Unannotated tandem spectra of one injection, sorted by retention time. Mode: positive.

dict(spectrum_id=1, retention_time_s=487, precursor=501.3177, ms2={
    123.1122: 43,
    145.0954: 47,
    149.0569: 67,
    163.1031: 61,
    191.1416: 100,
    196.9958: 56,
    279.1186: 53,
    359.2402: 49,
    441.2603: 44,
    499.3330: 59
})

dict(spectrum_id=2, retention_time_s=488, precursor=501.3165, ms2={
    135.0763: 11,
    147.0776: 13,
    194.1255: 12,
    209.0580: 13,
    223.1408: 15,
    240.1616: 12,
    340.3639: 11,
    498.3392: 20,
    499.3221: 13,
    501.3186: 100
})

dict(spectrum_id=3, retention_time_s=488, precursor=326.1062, ms2={
    109.1002: 13,
    165.9723: 13,
    166.9742: 31,
    199.9605: 100,
    200.9705: 13,
    201.9536: 13,
    221.0882: 9,
    242.2458: 25,
    276.8612: 10,
    324.3061: 8
})

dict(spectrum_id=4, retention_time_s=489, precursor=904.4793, ms2={
    102.0944: 7,
    146.9747: 6,
    257.9603: 7,
    289.9918: 8,
    303.9927: 11,
    305.9787: 100,
    306.9800: 29,
    601.5130: 8,
    738.4896: 7,
    904.4683: 38
})

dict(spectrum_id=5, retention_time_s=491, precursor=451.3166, ms2={
    109.0079: 8,
    109.1002: 8,
    121.1051: 10,
    150.1350: 8,
    167.9825: 7,
    169.9919: 10,
    369.2004: 18,
    370.1944: 8,
    419.1889: 8,
    451.3104: 100
})

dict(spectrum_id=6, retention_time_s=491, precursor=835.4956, ms2={
    121.1031: 16,
    160.0659: 19,
    236.0388: 17,
    311.3097: 13,
    476.1441: 12,
    564.1870: 15,
    575.5098: 49,
    576.5067: 23,
    576.5397: 16,
    835.4888: 100
})

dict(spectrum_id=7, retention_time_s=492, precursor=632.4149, ms2={
    211.0905: 100,
    266.1407: 63,
    293.1752: 64,
    308.1647: 48,
    516.3276: 49,
    520.2812: 46,
    572.3635: 86,
    573.3677: 93,
    630.3762: 56,
    630.4180: 60
})

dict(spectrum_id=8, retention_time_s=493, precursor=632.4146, ms2={
    211.0959: 45,
    272.1281: 48,
    293.1671: 100,
    308.1501: 66,
    317.2119: 41,
    460.2765: 40,
    519.1877: 35,
    572.4098: 46,
    573.3544: 35,
    630.4067: 54
})

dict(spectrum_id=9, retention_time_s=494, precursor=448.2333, ms2={
    95.0794: 6,
    105.0736: 4,
    133.1030: 6,
    162.1329: 4,
    166.1618: 3,
    167.9919: 100,
    168.0369: 4,
    168.9941: 14,
    169.9919: 19,
    175.1456: 4
})

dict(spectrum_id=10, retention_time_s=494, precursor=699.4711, ms2={
    173.0748: 6,
    184.0696: 47,
    215.1461: 5,
    215.1647: 5,
    233.1708: 7,
    334.1749: 7,
    389.2194: 7,
    447.3235: 5,
    599.5048: 8,
    699.4727: 100
})

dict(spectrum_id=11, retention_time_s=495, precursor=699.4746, ms2={
    117.0905: 6,
    175.1301: 9,
    184.0735: 28,
    233.1743: 6,
    311.2821: 5,
    313.1959: 5,
    447.3123: 5,
    487.3145: 5,
    561.4971: 5,
    699.4779: 100
})

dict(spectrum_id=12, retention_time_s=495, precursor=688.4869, ms2={
    117.0903: 100,
    157.1212: 36,
    175.1310: 45,
    233.1768: 65,
    371.2342: 42,
    389.2546: 53,
    447.2908: 68,
    505.3306: 56,
    563.3651: 39,
    563.3958: 50
})

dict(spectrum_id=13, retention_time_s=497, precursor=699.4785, ms2={
    118.1267: 3,
    175.1312: 6,
    184.0759: 30,
    197.1173: 4,
    300.1649: 3,
    331.2109: 3,
    561.4735: 5,
    600.5081: 5,
    696.5255: 3,
    699.4820: 100
})

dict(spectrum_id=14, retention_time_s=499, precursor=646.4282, ms2={
    234.1417: 16,
    262.1414: 8,
    280.1368: 10,
    474.2706: 18,
    475.2714: 8,
    534.3040: 21,
    586.4162: 17,
    587.4011: 9,
    644.4395: 10,
    646.4218: 100
})

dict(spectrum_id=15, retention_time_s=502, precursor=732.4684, ms2={
    184.0800: 44,
    260.1657: 22,
    306.1744: 26,
    649.4940: 18,
    671.4771: 21,
    672.4646: 58,
    728.5271: 18,
    730.0049: 20,
    730.4727: 28,
    732.4727: 100
})

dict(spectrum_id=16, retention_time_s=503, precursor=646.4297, ms2={
    216.1387: 10,
    234.1539: 13,
    262.1483: 13,
    280.1588: 14,
    474.2876: 13,
    534.3303: 10,
    586.4031: 28,
    587.4221: 15,
    644.4233: 9,
    646.4371: 100
})

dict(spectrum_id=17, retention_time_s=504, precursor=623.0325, ms2={
    393.9709: 22,
    413.9774: 12,
    415.9750: 18,
    455.9894: 16,
    475.9955: 31,
    477.9928: 41,
    540.0084: 97,
    541.0128: 14,
    558.0175: 36,
    623.0363: 100
})

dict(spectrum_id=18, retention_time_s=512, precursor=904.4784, ms2={
    274.0095: 5,
    289.9882: 8,
    305.9801: 100,
    306.9788: 14,
    432.2663: 7,
    575.4982: 6,
    601.5037: 8,
    717.4580: 5,
    739.5275: 5,
    904.4684: 17
})

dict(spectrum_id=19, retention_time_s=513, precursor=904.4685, ms2={
    104.1026: 5,
    107.0475: 5,
    263.2603: 6,
    303.9885: 8,
    305.9829: 100,
    306.9841: 15,
    519.1901: 5,
    575.5324: 5,
    598.4866: 8,
    738.5222: 8
})

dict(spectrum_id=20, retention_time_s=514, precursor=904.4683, ms2={
    104.1078: 27,
    289.9973: 13,
    305.9842: 100,
    306.9660: 11,
    306.9905: 16,
    603.5612: 9,
    615.4050: 9,
    717.4680: 8,
    902.4478: 9,
    904.4639: 24
})

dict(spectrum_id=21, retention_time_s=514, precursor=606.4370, ms2={
    189.1346: 23,
    217.1262: 44,
    235.1404: 26,
    258.1521: 72,
    276.1677: 100,
    295.2118: 43,
    322.1723: 51,
    336.1838: 47,
    434.2943: 36,
    435.3086: 22
})

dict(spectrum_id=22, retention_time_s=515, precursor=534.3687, ms2={
    152.0985: 11,
    265.0527: 21,
    282.2720: 9,
    321.1133: 51,
    344.7921: 9,
    377.1772: 100,
    378.1737: 11,
    379.1856: 12,
    433.2476: 48,
    489.3063: 18
})

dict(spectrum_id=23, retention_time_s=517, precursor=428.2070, ms2={
    149.0922: 34,
    163.1106: 18,
    167.9897: 48,
    191.1369: 100,
    205.1582: 8,
    260.0134: 49,
    316.0764: 68,
    317.0749: 17,
    372.1449: 51,
    373.1394: 8
})

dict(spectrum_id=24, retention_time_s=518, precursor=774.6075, ms2={
    184.0755: 100,
    239.2353: 5,
    259.2410: 19,
    263.2405: 7,
    276.2675: 8,
    294.2785: 13,
    558.5203: 7,
    575.5129: 20,
    576.5225: 11,
    594.5544: 9
})

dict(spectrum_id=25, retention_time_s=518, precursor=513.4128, ms2={
    175.1285: 75,
    185.1169: 70,
    193.1781: 100,
    214.0735: 74,
    308.8338: 63,
    309.1619: 61,
    335.2473: 79,
    482.2077: 69,
    511.4605: 84,
    511.6971: 79
})

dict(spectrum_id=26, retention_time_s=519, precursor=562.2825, ms2={
    189.1274: 6,
    231.1759: 7,
    233.1438: 6,
    233.1570: 7,
    247.2168: 100,
    248.2065: 16,
    356.1125: 15,
    356.1353: 15,
    395.2943: 14,
    506.2133: 5
})

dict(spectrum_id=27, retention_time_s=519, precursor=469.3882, ms2={
    134.8811: 84,
    139.0768: 87,
    147.1194: 67,
    167.0732: 65,
    249.1989: 49,
    282.2546: 100,
    396.9885: 69,
    447.8619: 66,
    467.0495: 70,
    467.4651: 52
})

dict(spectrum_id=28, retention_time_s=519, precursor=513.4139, ms2={
    103.0328: 92,
    161.1276: 70,
    169.0654: 100,
    233.0983: 66,
    237.1185: 82,
    237.1455: 82,
    238.1087: 80,
    286.1576: 80,
    300.8430: 68,
    356.1271: 75
})

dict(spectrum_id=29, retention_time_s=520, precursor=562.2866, ms2={
    161.1348: 9,
    189.1273: 6,
    190.1348: 6,
    231.1799: 6,
    247.2067: 100,
    248.2121: 11,
    251.0706: 13,
    377.1870: 11,
    395.3223: 9,
    559.3925: 9
})

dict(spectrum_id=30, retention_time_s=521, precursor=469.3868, ms2={
    96.0760: 19,
    105.0653: 17,
    107.0995: 19,
    141.0646: 18,
    167.9993: 13,
    197.1156: 12,
    449.5010: 16,
    466.3331: 18,
    466.4319: 20,
    469.3897: 100
})

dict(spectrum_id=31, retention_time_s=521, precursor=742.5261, ms2={
    121.0885: 29,
    184.0650: 65,
    265.2657: 25,
    576.5025: 25,
    600.5310: 23,
    601.4916: 68,
    601.5394: 100,
    602.5441: 28,
    603.4344: 34,
    603.5107: 23
})

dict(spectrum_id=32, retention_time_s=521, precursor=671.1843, ms2={
    175.1107: 11,
    184.0739: 8,
    191.1459: 12,
    356.1218: 11,
    357.0783: 8,
    360.0366: 9,
    504.2082: 100,
    505.2086: 27,
    506.2076: 9,
    575.5067: 18
})

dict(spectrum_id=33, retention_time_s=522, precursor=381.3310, ms2={
    109.0917: 20,
    152.0776: 25,
    225.0490: 22,
    320.1234: 18,
    320.1462: 20,
    322.1280: 27,
    364.0936: 20,
    364.1870: 25,
    378.2080: 31,
    379.2177: 100
})

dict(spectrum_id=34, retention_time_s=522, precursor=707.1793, ms2={
    184.0659: 100,
    327.0624: 34,
    355.0600: 76,
    356.0408: 39,
    357.0643: 54,
    358.0629: 38,
    430.0971: 35,
    453.1787: 42,
    579.3672: 38,
    705.4946: 53
})

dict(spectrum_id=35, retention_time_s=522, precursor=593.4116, ms2={
    173.1111: 19,
    176.0453: 18,
    193.0522: 17,
    195.0703: 18,
    213.0726: 47,
    481.2648: 24,
    531.3458: 21,
    591.3350: 18,
    591.3998: 24,
    593.4192: 100
})

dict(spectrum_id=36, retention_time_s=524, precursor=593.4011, ms2={
    193.0530: 8,
    195.0636: 7,
    211.0551: 7,
    213.0831: 52,
    251.0452: 6,
    478.3431: 8,
    481.2790: 16,
    533.3940: 27,
    591.3974: 26,
    593.4090: 100
})

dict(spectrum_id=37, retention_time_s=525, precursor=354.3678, ms2={
    102.0889: 5,
    116.1039: 3,
    228.2256: 4,
    242.2658: 4,
    270.2769: 8,
    284.2321: 3,
    284.2571: 9,
    284.2954: 100,
    284.9619: 3,
    285.3024: 19
})

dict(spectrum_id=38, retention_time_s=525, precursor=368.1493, ms2={
    165.9730: 16,
    166.9788: 16,
    167.9707: 3,
    199.9599: 100,
    200.9615: 8,
    201.9547: 9,
    284.2840: 18,
    285.2858: 9,
    366.3515: 3
})

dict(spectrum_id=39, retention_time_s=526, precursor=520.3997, ms2={
    149.0956: 21,
    190.1042: 22,
    191.1178: 14,
    209.1403: 14,
    232.1256: 13,
    250.1408: 100,
    251.1389: 14,
    278.1165: 31,
    296.1496: 50,
    408.2483: 19
})

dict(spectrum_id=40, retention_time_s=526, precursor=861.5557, ms2={
    415.1754: 100,
    416.1783: 22,
    471.2382: 79,
    472.2397: 22,
    527.2999: 64,
    528.3037: 28,
    563.2260: 20,
    581.2374: 13,
    619.2936: 14,
    731.4186: 11
})

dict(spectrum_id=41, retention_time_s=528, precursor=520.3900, ms2={
    191.1055: 50,
    219.0993: 10,
    250.1459: 100,
    251.1457: 12,
    278.0889: 13,
    278.1364: 30,
    296.1498: 15,
    297.1627: 13,
    408.2183: 11,
    408.2606: 12
})

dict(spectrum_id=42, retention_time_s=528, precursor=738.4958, ms2={
    109.0977: 12,
    161.1297: 9,
    263.2302: 9,
    304.2681: 7,
    367.3682: 14,
    368.3708: 10,
    597.4769: 100,
    598.4786: 34,
    599.4865: 11,
    601.5062: 8
})

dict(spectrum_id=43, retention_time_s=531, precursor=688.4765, ms2={
    109.0673: 47,
    115.0693: 48,
    262.1311: 61,
    308.1401: 97,
    309.1628: 65,
    332.1435: 51,
    626.4178: 44,
    628.4207: 78,
    685.5262: 58,
    686.4575: 100
})

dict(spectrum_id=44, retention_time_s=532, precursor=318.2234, ms2={
    135.1201: 60,
    149.0331: 63,
    176.0564: 100,
    191.1767: 68,
    218.0939: 87,
    230.1022: 77,
    247.8977: 63,
    275.2068: 72,
    301.1559: 76,
    302.1817: 68
})

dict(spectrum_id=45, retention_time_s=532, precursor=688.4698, ms2={
    217.1176: 11,
    262.1378: 13,
    308.1267: 18,
    433.2357: 11,
    516.3334: 13,
    628.4214: 16,
    628.4559: 15,
    629.4506: 16,
    686.4495: 41,
    688.4657: 100
})

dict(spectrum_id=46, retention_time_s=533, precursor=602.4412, ms2={
    319.1939: 9,
    378.1907: 18,
    488.2750: 14,
    488.3230: 8,
    490.3079: 33,
    490.3460: 14,
    599.4115: 14,
    599.4714: 32,
    600.4495: 34,
    602.4450: 100
})

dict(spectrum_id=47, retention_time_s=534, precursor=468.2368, ms2={
    172.1248: 7,
    189.0837: 12,
    189.1245: 100,
    190.1339: 9,
    231.1543: 6,
    411.3558: 6,
    412.1425: 11,
    412.1809: 27,
    413.1547: 9,
    413.1920: 9
})

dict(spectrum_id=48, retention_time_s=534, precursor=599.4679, ms2={
    190.1113: 27,
    192.1217: 34,
    192.1398: 29,
    319.1935: 33,
    319.2232: 33,
    342.2786: 24,
    378.1950: 23,
    488.2978: 26,
    490.2875: 50,
    490.3257: 100
})

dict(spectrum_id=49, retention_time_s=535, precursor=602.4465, ms2={
    125.0836: 47,
    177.0828: 33,
    193.0877: 32,
    195.0155: 34,
    269.0919: 33,
    409.3748: 34,
    490.2968: 100,
    490.3816: 43,
    599.4647: 62,
    600.4428: 39
})

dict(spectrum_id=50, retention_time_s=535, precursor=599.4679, ms2={
    147.1215: 14,
    166.0398: 19,
    192.1440: 20,
    193.1197: 24,
    319.2255: 34,
    389.2224: 16,
    490.3271: 15,
    597.3871: 19,
    597.4689: 13,
    599.4706: 100
})

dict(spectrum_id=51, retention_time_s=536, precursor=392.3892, ms2={
    125.1032: 17,
    135.1183: 30,
    149.0289: 27,
    181.1753: 23,
    208.1377: 17,
    251.1834: 22,
    267.2493: 16,
    291.1810: 15,
    310.3280: 20,
    392.3940: 100
})

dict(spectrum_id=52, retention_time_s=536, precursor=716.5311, ms2={
    107.0910: 11,
    184.0766: 8,
    264.2549: 10,
    264.2815: 19,
    306.2756: 9,
    399.2735: 10,
    575.4642: 11,
    575.5209: 100,
    576.5217: 29,
    577.5244: 15
})

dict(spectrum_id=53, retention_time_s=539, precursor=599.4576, ms2={
    133.0802: 16,
    177.0894: 22,
    188.0979: 12,
    214.9837: 11,
    271.1427: 11,
    319.2199: 32,
    333.1846: 10,
    359.2461: 11,
    596.3900: 12,
    599.4655: 100
})

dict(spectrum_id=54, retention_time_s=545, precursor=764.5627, ms2={
    184.0709: 5,
    334.2746: 2,
    457.3999: 2,
    522.3683: 2,
    575.4985: 7,
    576.5181: 7,
    577.5328: 3,
    627.5140: 2,
    762.5493: 2,
    764.5600: 100
})

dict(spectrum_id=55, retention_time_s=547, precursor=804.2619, ms2={
    138.0508: 26,
    184.0741: 32,
    236.0279: 100,
    237.1100: 16,
    245.2205: 16,
    265.2448: 22,
    324.2681: 15,
    361.0296: 16,
    602.5175: 19,
    801.5778: 16
})

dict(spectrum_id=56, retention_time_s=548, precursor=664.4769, ms2={
    123.1129: 16,
    257.2234: 31,
    380.1909: 12,
    436.2661: 12,
    440.2277: 19,
    552.3478: 49,
    553.3468: 13,
    622.0233: 14,
    662.4542: 12,
    664.4677: 100
})

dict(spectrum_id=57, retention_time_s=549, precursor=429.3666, ms2={
    137.0893: 24,
    149.0952: 33,
    163.1266: 25,
    165.0884: 100,
    177.0979: 26,
    178.0881: 28,
    191.0990: 25,
    205.1175: 56,
    247.1662: 21,
    429.3686: 23
})

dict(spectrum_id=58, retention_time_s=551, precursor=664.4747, ms2={
    175.1475: 64,
    257.2435: 69,
    303.2271: 100,
    303.2491: 83,
    440.1850: 67,
    552.3226: 72,
    552.3499: 93,
    552.3963: 72,
    609.4291: 70,
    662.4683: 88
})

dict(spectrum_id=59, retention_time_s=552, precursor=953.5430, ms2={
    205.1192: 12,
    415.1740: 18,
    563.2325: 100,
    564.2366: 24,
    619.2850: 46,
    620.2992: 23,
    675.3531: 41,
    711.2772: 14,
    731.4161: 23,
    732.4135: 21
})

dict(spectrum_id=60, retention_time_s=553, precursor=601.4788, ms2={
    117.0696: 11,
    135.1140: 12,
    137.0417: 13,
    149.9449: 11,
    164.9917: 12,
    187.1425: 13,
    266.2237: 11,
    306.2410: 12,
    348.2176: 12,
    601.4795: 100
})

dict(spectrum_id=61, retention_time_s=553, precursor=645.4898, ms2={
    177.0870: 100,
    178.0899: 14,
    193.1207: 20,
    245.1147: 10,
    265.1623: 12,
    265.1945: 10,
    309.2079: 23,
    337.2305: 23,
    338.2427: 12,
    378.2285: 16
})

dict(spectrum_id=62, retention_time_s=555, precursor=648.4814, ms2={
    177.0864: 22,
    226.1268: 23,
    245.1125: 14,
    286.1439: 100,
    304.1499: 35,
    322.1711: 15,
    378.2263: 43,
    379.2324: 14,
    406.2194: 15,
    648.4805: 37
})

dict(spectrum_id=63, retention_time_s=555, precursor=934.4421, ms2={
    299.9372: 100,
    504.1422: 29,
    552.2800: 36,
    599.5149: 60,
    600.5126: 34,
    636.1858: 44,
    636.2215: 60,
    637.2055: 33,
    767.3697: 32,
    785.4016: 40
})

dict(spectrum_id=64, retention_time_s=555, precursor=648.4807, ms2={
    190.1221: 69,
    226.1246: 33,
    286.1411: 55,
    304.1502: 30,
    322.1725: 27,
    360.2255: 38,
    378.2279: 100,
    379.2248: 26,
    406.2260: 45,
    462.2851: 26
})

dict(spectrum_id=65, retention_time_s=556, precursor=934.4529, ms2={
    283.9276: 38,
    299.9362: 100,
    552.2698: 33,
    564.1760: 24,
    599.4882: 41,
    600.4982: 21,
    636.1975: 43,
    637.2012: 24,
    783.3579: 45,
    785.3789: 26
})

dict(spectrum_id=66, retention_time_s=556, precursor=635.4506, ms2={
    286.2243: 12,
    303.2284: 30,
    339.2939: 11,
    406.3061: 12,
    409.1990: 13,
    521.3073: 45,
    523.3149: 36,
    577.3695: 17,
    633.4236: 100,
    635.4487: 78
})

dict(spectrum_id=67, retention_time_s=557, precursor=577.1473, ms2={
    133.1077: 26,
    165.9886: 26,
    187.1072: 88,
    215.1808: 25,
    243.1721: 53,
    354.0797: 39,
    354.1115: 21,
    410.1714: 100,
    411.1525: 38,
    411.1826: 21
})

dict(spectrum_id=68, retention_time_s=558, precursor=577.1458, ms2={
    128.0547: 16,
    167.9899: 19,
    187.1106: 71,
    201.1729: 21,
    215.1802: 27,
    229.1624: 28,
    243.1773: 39,
    354.1018: 33,
    410.1589: 100,
    411.1545: 42
})

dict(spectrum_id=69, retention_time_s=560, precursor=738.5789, ms2={
    239.0889: 66,
    259.2355: 33,
    276.2675: 100,
    277.2622: 39,
    277.2789: 46,
    294.2707: 32,
    560.5519: 22,
    624.3790: 22,
    735.4948: 60,
    736.5068: 67
})

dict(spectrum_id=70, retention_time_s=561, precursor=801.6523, ms2={
    184.0707: 30,
    233.1692: 18,
    260.2467: 21,
    276.2707: 100,
    366.3430: 20,
    558.5226: 55,
    559.5147: 24,
    560.5215: 24,
    576.5273: 28,
    738.5655: 22
})

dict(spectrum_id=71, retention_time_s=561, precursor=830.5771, ms2={
    123.1161: 10,
    236.0182: 100,
    237.0346: 13,
    295.1967: 11,
    352.1796: 10,
    599.5214: 19,
    621.4681: 14,
    720.4946: 13,
    770.5753: 16,
    771.5317: 11
})

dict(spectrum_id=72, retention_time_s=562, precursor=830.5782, ms2={
    236.0289: 62,
    288.1647: 7,
    306.1631: 7,
    316.1565: 9,
    332.1425: 7,
    334.1682: 10,
    352.1804: 9,
    621.4971: 8,
    771.5535: 8,
    830.5831: 100
})

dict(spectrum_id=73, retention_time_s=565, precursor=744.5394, ms2={
    308.1547: 21,
    572.4005: 22,
    600.4983: 12,
    601.5182: 10,
    684.5236: 17,
    685.5341: 10,
    688.5161: 14,
    741.4905: 16,
    742.5253: 14,
    744.5436: 100
})

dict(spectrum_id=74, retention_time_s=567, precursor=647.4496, ms2={
    98.9860: 17,
    183.0704: 20,
    195.0759: 19,
    211.0645: 22,
    475.3022: 22,
    476.3125: 19,
    535.3193: 36,
    588.4308: 23,
    644.5131: 15,
    647.4465: 100
})

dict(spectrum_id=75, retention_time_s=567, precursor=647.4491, ms2={
    165.0499: 17,
    193.0489: 15,
    195.0697: 15,
    211.0564: 58,
    423.2049: 20,
    475.3084: 22,
    476.3010: 15,
    535.3409: 26,
    587.4225: 24,
    647.4447: 100
})

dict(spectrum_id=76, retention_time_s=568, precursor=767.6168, ms2={
    164.0079: 19,
    184.0663: 25,
    211.0549: 21,
    262.1399: 21,
    290.1366: 27,
    308.1496: 100,
    309.1501: 28,
    321.0890: 22,
    353.2597: 19,
    705.4966: 17
})

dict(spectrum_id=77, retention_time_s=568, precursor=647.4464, ms2={
    211.0680: 22,
    257.2269: 28,
    305.1590: 18,
    363.1862: 17,
    423.2078: 19,
    474.2927: 20,
    535.3242: 30,
    537.3490: 23,
    587.4337: 47,
    647.4495: 100
})

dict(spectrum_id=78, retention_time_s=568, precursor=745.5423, ms2={
    251.0918: 12,
    308.1466: 21,
    572.3988: 15,
    600.4937: 9,
    601.5137: 19,
    637.3934: 9,
    684.5184: 22,
    685.5216: 16,
    742.5325: 9,
    745.5444: 100
})

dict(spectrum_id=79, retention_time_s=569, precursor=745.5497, ms2={
    251.0902: 100,
    264.2423: 21,
    572.3917: 35,
    600.5189: 27,
    601.5098: 46,
    602.5038: 21,
    632.4186: 38,
    684.5172: 35,
    742.5398: 33,
    743.5172: 40
})

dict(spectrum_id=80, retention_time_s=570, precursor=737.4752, ms2={
    109.0989: 7,
    123.1141: 9,
    220.2107: 7,
    263.2319: 14,
    337.2765: 11,
    575.4284: 8,
    595.4644: 7,
    599.5045: 100,
    600.5055: 31,
    737.4750: 99
})

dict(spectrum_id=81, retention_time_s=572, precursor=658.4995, ms2={
    297.2059: 4,
    432.2311: 11,
    433.2560: 4,
    434.2480: 11,
    544.3554: 21,
    545.3615: 12,
    546.3784: 23,
    547.3881: 10,
    656.4828: 52,
    658.4991: 100
})

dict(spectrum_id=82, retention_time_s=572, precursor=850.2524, ms2={
    217.1022: 93,
    221.0784: 27,
    267.0024: 37,
    297.0838: 26,
    299.0610: 26,
    355.0688: 100,
    356.0718: 27,
    371.1025: 45,
    389.2136: 27,
    429.0879: 63
})

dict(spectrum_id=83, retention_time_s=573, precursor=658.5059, ms2={
    320.1096: 8,
    370.2283: 7,
    434.2346: 7,
    434.2619: 8,
    435.2470: 10,
    544.3615: 46,
    545.3571: 12,
    546.3766: 100,
    547.3796: 23,
    656.4776: 94
})

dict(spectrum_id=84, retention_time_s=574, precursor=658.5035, ms2={
    223.1450: 3,
    432.2378: 2,
    434.2477: 14,
    546.3747: 18,
    547.3784: 8,
    548.3871: 4,
    655.4600: 2,
    655.5248: 2,
    656.4812: 7,
    658.5013: 100
})

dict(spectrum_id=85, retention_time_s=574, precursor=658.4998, ms2={
    416.2410: 3,
    434.2458: 11,
    435.2699: 3,
    544.3605: 2,
    546.3809: 33,
    547.3843: 12,
    548.3814: 2,
    625.4796: 2,
    656.4772: 3,
    658.5002: 100
})

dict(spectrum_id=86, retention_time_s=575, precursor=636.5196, ms2={
    163.1162: 11,
    190.1218: 25,
    192.1329: 29,
    193.1371: 17,
    218.1169: 11,
    236.1234: 17,
    264.1207: 100,
    265.1234: 17,
    327.0714: 14,
    453.2223: 16
})

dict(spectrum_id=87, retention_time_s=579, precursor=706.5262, ms2={
    98.9891: 24,
    265.1703: 37,
    290.2189: 25,
    336.2164: 30,
    438.2722: 33,
    548.3956: 66,
    551.4008: 31,
    594.3997: 38,
    595.4312: 30,
    706.5315: 100
})

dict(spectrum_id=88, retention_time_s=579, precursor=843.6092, ms2={
    344.1603: 10,
    421.2498: 11,
    559.3377: 11,
    575.4977: 11,
    599.5076: 12,
    703.9769: 10,
    731.4568: 10,
    783.5744: 28,
    784.5736: 12,
    843.5979: 100
})

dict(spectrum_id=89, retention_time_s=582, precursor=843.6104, ms2={
    154.1265: 20,
    184.0665: 23,
    339.2542: 18,
    599.4905: 31,
    601.5256: 22,
    663.0499: 18,
    739.3968: 19,
    783.5908: 23,
    784.4896: 34,
    843.6172: 100
})

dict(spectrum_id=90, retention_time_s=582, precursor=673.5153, ms2={
    177.0857: 100,
    178.0865: 7,
    193.1155: 29,
    265.1740: 19,
    273.1866: 8,
    337.2283: 42,
    425.3151: 6,
    426.3213: 5,
    575.5115: 5,
    671.5087: 6
})

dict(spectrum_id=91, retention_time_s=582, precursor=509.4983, ms2={
    135.1105: 11,
    168.0688: 11,
    253.2563: 13,
    254.2518: 53,
    256.2598: 13,
    282.2440: 9,
    282.2770: 100,
    283.2784: 13,
    344.7929: 15,
    398.0190: 9
})

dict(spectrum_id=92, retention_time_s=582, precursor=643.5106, ms2={
    177.0863: 100,
    178.0884: 7,
    191.0978: 11,
    193.1140: 52,
    194.1122: 6,
    337.2278: 58,
    338.2242: 8,
    338.2453: 6,
    497.3756: 22,
    498.3912: 11
})

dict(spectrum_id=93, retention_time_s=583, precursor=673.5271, ms2={
    109.0991: 35,
    177.0807: 100,
    178.0764: 24,
    193.1091: 21,
    228.1116: 17,
    265.1801: 21,
    337.2252: 79,
    425.3099: 19,
    497.3741: 34,
    575.4796: 32
})

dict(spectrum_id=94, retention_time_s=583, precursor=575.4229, ms2={
    117.9517: 15,
    121.1043: 14,
    189.1507: 15,
    252.0554: 14,
    274.2553: 14,
    420.0227: 12,
    449.3915: 16,
    463.2983: 31,
    475.9966: 12,
    575.4200: 100
})

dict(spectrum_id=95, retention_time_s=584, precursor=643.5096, ms2={
    177.0827: 100,
    178.0931: 18,
    179.1019: 12,
    193.1155: 63,
    194.1192: 17,
    337.2336: 39,
    338.2276: 10,
    339.2266: 10,
    497.3826: 12,
    498.4009: 12
})

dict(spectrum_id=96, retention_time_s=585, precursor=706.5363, ms2={
    95.0838: 18,
    175.1134: 15,
    179.1542: 21,
    316.1383: 27,
    345.1803: 16,
    362.1905: 21,
    594.4177: 21,
    637.4846: 20,
    703.4978: 24,
    706.5287: 100
})

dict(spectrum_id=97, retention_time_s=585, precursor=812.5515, ms2={
    111.1208: 22,
    168.1454: 19,
    184.0800: 16,
    196.0446: 17,
    216.1010: 21,
    348.1613: 16,
    377.1563: 15,
    599.4977: 100,
    600.4987: 29,
    601.5196: 22
})

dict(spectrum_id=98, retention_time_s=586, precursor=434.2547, ms2={
    95.0832: 9,
    124.0205: 13,
    148.0277: 10,
    167.9910: 100,
    168.0209: 10,
    168.9905: 22,
    169.9837: 14,
    194.0146: 9,
    259.2380: 8,
    434.2492: 78
})

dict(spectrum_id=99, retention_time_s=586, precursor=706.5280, ms2={
    224.0651: 19,
    244.1189: 18,
    278.0328: 18,
    279.1075: 16,
    362.1862: 20,
    419.2700: 21,
    493.3167: 22,
    520.3364: 24,
    594.3936: 30,
    706.5261: 100
})

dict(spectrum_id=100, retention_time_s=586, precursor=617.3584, ms2={
    219.1720: 100,
    219.2342: 12,
    220.1793: 33,
    289.1184: 14,
    333.1235: 14,
    334.1153: 12,
    335.0911: 18,
    336.1271: 19,
    351.1231: 39,
    352.1192: 16
})

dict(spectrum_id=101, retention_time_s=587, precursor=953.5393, ms2={
    149.0590: 18,
    415.1728: 14,
    563.2247: 100,
    564.2261: 42,
    565.2324: 19,
    619.2914: 71,
    620.3016: 22,
    675.3472: 51,
    731.4213: 37,
    732.4116: 21
})

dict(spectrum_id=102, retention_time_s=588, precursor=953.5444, ms2={
    149.0566: 13,
    163.1118: 29,
    415.1673: 19,
    472.2378: 16,
    563.2266: 99,
    564.2246: 44,
    619.2902: 100,
    675.3526: 42,
    731.4210: 24,
    732.4209: 31
})

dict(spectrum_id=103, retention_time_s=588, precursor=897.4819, ms2={
    107.0480: 13,
    163.1085: 45,
    205.1303: 11,
    415.1659: 13,
    563.2283: 100,
    564.2341: 32,
    619.2855: 42,
    620.2820: 21,
    675.3475: 34,
    676.3550: 20
})

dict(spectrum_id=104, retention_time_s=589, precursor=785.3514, ms2={
    107.0508: 39,
    159.0720: 30,
    163.1080: 39,
    184.0725: 100,
    201.0974: 21,
    219.1738: 28,
    563.2266: 71,
    564.2208: 39,
    619.3008: 39,
    620.2786: 17
})

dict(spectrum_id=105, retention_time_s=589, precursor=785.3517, ms2={
    184.0719: 100,
    185.0766: 18,
    201.0851: 11,
    219.1717: 14,
    306.1830: 9,
    416.1803: 19,
    439.1536: 9,
    563.2341: 44,
    564.2280: 15,
    619.2906: 12
})

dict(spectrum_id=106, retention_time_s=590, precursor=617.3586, ms2={
    219.1748: 100,
    220.1798: 20,
    320.1101: 8,
    333.1158: 9,
    336.0952: 8,
    336.1316: 7,
    351.1188: 15,
    477.9906: 11,
    539.9972: 13,
    569.2778: 9
})

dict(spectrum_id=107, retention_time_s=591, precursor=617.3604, ms2={
    219.1724: 100,
    220.1783: 28,
    257.1536: 9,
    260.1873: 9,
    317.0898: 11,
    319.1051: 7,
    333.0884: 9,
    333.1193: 9,
    351.1167: 23,
    539.9948: 10
})

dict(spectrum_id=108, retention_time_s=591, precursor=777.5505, ms2={
    177.1054: 10,
    184.0716: 100,
    185.0727: 9,
    267.0837: 19,
    285.0917: 10,
    561.4860: 12,
    605.4058: 13,
    720.5493: 9,
    775.5316: 31,
    777.5460: 71
})

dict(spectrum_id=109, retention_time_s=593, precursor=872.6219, ms2={
    162.9980: 5,
    287.1254: 6,
    351.1266: 6,
    362.1462: 14,
    463.4271: 7,
    510.8245: 6,
    700.5001: 6,
    810.5718: 6,
    870.5992: 18,
    872.6255: 100
})

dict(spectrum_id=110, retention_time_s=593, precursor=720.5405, ms2={
    186.1253: 12,
    278.1403: 13,
    436.2766: 15,
    454.2089: 13,
    496.2809: 16,
    497.2853: 15,
    608.4338: 29,
    609.3868: 14,
    609.4366: 14,
    720.5386: 100
})

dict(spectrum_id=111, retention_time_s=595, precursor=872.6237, ms2={
    185.0961: 41,
    323.1233: 50,
    397.2084: 34,
    434.2146: 35,
    575.3678: 34,
    788.0244: 39,
    812.5858: 65,
    812.6273: 56,
    870.4963: 38,
    870.5869: 100
})

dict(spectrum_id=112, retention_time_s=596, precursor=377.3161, ms2={
    101.0055: 18,
    157.1050: 15,
    181.0952: 18,
    195.1210: 18,
    211.1458: 15,
    224.1560: 19,
    251.1789: 20,
    252.1982: 24,
    374.2957: 37,
    375.2903: 100
})

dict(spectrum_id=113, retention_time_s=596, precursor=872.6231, ms2={
    175.1181: 52,
    175.1800: 49,
    295.0480: 51,
    321.0954: 51,
    443.2062: 51,
    644.4817: 51,
    812.6146: 84,
    813.5970: 60,
    813.7574: 51,
    870.6164: 100
})

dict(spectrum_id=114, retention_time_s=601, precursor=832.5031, ms2={
    236.0256: 22,
    269.9744: 7,
    415.2259: 8,
    439.2260: 9,
    493.3805: 8,
    575.4901: 9,
    576.2670: 8,
    577.3380: 7,
    730.9913: 7,
    832.4995: 100
})

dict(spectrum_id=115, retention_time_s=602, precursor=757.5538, ms2={
    189.1562: 47,
    332.1223: 47,
    338.1592: 42,
    420.1552: 55,
    432.2410: 50,
    515.3795: 47,
    533.3306: 59,
    561.3888: 43,
    575.5050: 43,
    645.4366: 100
})

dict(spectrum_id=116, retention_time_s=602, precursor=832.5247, ms2={
    137.1764: 50,
    138.0504: 81,
    235.9975: 42,
    236.0306: 100,
    415.2066: 45,
    439.2267: 89,
    440.2381: 43,
    575.5159: 57,
    576.2667: 48,
    600.4947: 50
})

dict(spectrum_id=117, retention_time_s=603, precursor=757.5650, ms2={
    164.0225: 4,
    184.0718: 12,
    198.9681: 4,
    271.1364: 5,
    307.2464: 4,
    439.2652: 4,
    515.3965: 5,
    543.3887: 4,
    645.4412: 12,
    757.5648: 100
})

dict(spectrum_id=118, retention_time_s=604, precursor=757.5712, ms2={
    175.1504: 6,
    184.0648: 14,
    221.1955: 6,
    289.1508: 7,
    431.2709: 11,
    502.3345: 7,
    521.0363: 7,
    621.4772: 6,
    645.4403: 12,
    757.5737: 100
})

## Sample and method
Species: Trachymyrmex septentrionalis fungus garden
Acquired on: maXis
Preparation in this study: Fungus gardens extracted with dichloromethane:methanol 2:1; UltiMate 3000 UPLC, Kinetex C18 1.7 um 50x2.1 mm column, maXis Q-TOF, ESI positive.
Run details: method: reverse phase C18, ESI positive, maXis Q-TOF; extract: dichloromethane-methanol 2:1; latitude and longitude as deposited: 33.08 N, 81.77 W; material: fungus garden
Title: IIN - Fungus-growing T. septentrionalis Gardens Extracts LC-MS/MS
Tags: Trachymyrmex septentrionalis, Fungus-growing ants
